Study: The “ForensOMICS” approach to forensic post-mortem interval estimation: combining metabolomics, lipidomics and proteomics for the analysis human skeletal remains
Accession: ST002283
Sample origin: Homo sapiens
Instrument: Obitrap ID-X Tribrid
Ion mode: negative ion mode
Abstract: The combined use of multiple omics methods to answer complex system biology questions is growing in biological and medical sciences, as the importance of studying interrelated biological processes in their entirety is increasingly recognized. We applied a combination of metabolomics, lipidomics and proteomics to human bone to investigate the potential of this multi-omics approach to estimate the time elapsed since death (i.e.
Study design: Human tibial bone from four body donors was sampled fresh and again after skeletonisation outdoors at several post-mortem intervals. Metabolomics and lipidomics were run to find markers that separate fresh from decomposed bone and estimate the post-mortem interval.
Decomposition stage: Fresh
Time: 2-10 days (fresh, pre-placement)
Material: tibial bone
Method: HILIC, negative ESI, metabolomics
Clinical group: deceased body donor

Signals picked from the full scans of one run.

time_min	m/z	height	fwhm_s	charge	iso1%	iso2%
12.70	1049.797	4.2e4	6	-	-	-
12.70	865.586	3.6e4	12	1	73	-
12.71	909.677	1.9e5	10	1	70	64
12.71	945.646	1.3e5	9	1	76	34
12.71	987.693	6.4e4	9	1	75	38
12.71	411.268	6.0e4	16	1	28	33
12.71	1091.844	5.1e4	7	1	84	76
12.71	831.560	4.9e4	16	-	-	-
12.71	825.584	4.7e4	16	1	58	68
12.71	500.849	4.6e4	19	-	-	-
12.71	1077.836	4.3e4	10	-	-	-
12.72	368.245	1.4e5	19	-	-	-
12.72	508.874	1.4e5	22	-	-	-
12.72	510.879	9.9e4	20	-	-	-
12.72	439.282	8.3e4	16	1	36	43
12.72	765.576	6.6e4	19	-	-	-
12.72	1050.800	4.6e4	6	1	60	49
12.72	444.889	4.6e4	18	-	-	-
12.72	755.544	4.2e4	9	-	-	-
12.72	714.841	4.0e4	18	-	-	-
12.72	638.829	3.9e4	19	-	-	-
12.72	916.670	3.8e4	14	1	83	51
12.72	636.822	3.8e4	19	-	-	-
12.72	358.859	3.8e4	21	-	-	-
12.72	564.818	3.6e4	18	-	-	-
12.73	795.592	1.2e5	16	1	63	-
12.73	572.850	1.2e5	19	-	-	-
12.73	442.892	1.1e5	20	-	-	-
12.73	483.326	8.9e4	16	-	-	-
12.73	640.837	8.3e4	19	-	-	-
12.73	578.866	8.1e4	19	-	-	-
12.73	568.835	4.9e4	18	-	-	-
12.73	426.846	4.2e4	20	-	-	-
12.73	937.699	3.8e4	9	1	63	-
12.74	977.757	1.0e5	9	1	82	-
12.74	894.649	8.2e4	15	-	-	-
12.74	482.331	7.7e4	16	-	-	-
12.74	562.821	4.9e4	19	-	-	-
12.74	642.834	3.9e4	18	-	-	-
12.75	646.853	5.1e4	19	-	-	-
12.76	776.811	5.1e4	18	-	-	-
12.76	780.823	4.4e4	17	-	-	-
12.76	364.876	3.8e4	20	-	-	-
12.77	559.344	1.5e5	19	-	-	-
12.77	831.652	5.0e4	7	-	-	-
12.77	684.338	4.2e4	7	-	-	-
12.77	517.298	8.5e4	4	-	-	-
12.77	412.121	7.9e4	20	1	20	-
12.85	406.269	1.1e5	11	-	-	-
12.85	359.261	4.6e4	11	-	-	-
13.00	871.631	4.7e4	13	-	-	-
13.01	869.630	2.0e5	13	-	-	-
13.01	894.649	7.1e4	14	1	76	44
13.04	945.646	1.0e5	12	1	60	37
13.05	870.631	1.1e5	14	-	-	-
13.08	979.672	1.0e5	72	-	-	-
13.09	660.398	4.6e4	12	-	-	-
13.14	831.560	6.2e4	15	-	-	-
13.14	979.758	9.4e4	20	-	-	-
13.14	1051.797	4.7e4	11	-	-	-
13.15	980.675	8.2e4	38	-	-	-
13.15	825.584	4.2e4	18	-	-	-
13.15	1069.730	3.8e4	34	-	-	-
13.16	1092.846	5.8e4	18	-	-	-
13.17	958.716	3.7e4	14	-	-	-
13.18	936.696	6.0e4	19	1	71	49
13.19	1093.844	5.5e4	17	1	60	35
13.19	1050.799	3.9e4	19	-	-	-
13.22	987.693	7.7e4	16	1	80	-
13.22	1091.844	6.4e4	20	-	-	-
13.23	1049.797	6.0e4	18	-	-	-
13.31	489.284	4.0e4	9	-	-	-
13.40	732.438	4.1e4	18	-	-	-
13.40	873.699	3.8e4	18	-	-	-
13.41	910.680	1.8e5	27	-	-	-
13.44	938.700	4.2e4	23	-	-	-
13.47	684.337	4.6e4	21	-	-	-
13.50	981.674	4.9e4	41	-	-	-
13.51	1078.837	4.8e4	46	-	-	-
13.54	936.696	6.8e4	25	-	-	-
13.58	913.678	4.5e4	22	-	-	-
13.60	808.624	4.1e4	4	-	-	-
13.61	911.677	1.8e5	26	1	55	-
13.61	937.700	6.5e4	24	-	-	-
13.65	980.760	7.0e4	62	-	-	-
13.67	987.693	7.7e4	28	1	86	-
13.70	988.789	1.9e5	86	-	-	-
13.73	1077.834	6.4e4	44	-	-	-
13.73	1055.774	4.1e4	47	1	84	-
13.79	430.926	3.6e4	101	-	-	-
13.80	989.790	9.3e4	84	-	-	-
13.87	979.758	1.2e5	60	-	-	-
13.90	945.645	4.1e4	38	-	-	-
13.92	990.791	4.2e4	62	-	-	-
13.98	977.757	1.8e5	62	1	75	-
14.24	1120.884	7.6e4	59	-	-	-
14.30	1110.856	3.6e4	49	1	95	-
14.34	1119.880	8.2e4	81	-	-	-
14.34	1109.854	4.4e4	36	-	-	-
14.43	1121.884	4.4e4	76	-	-	-
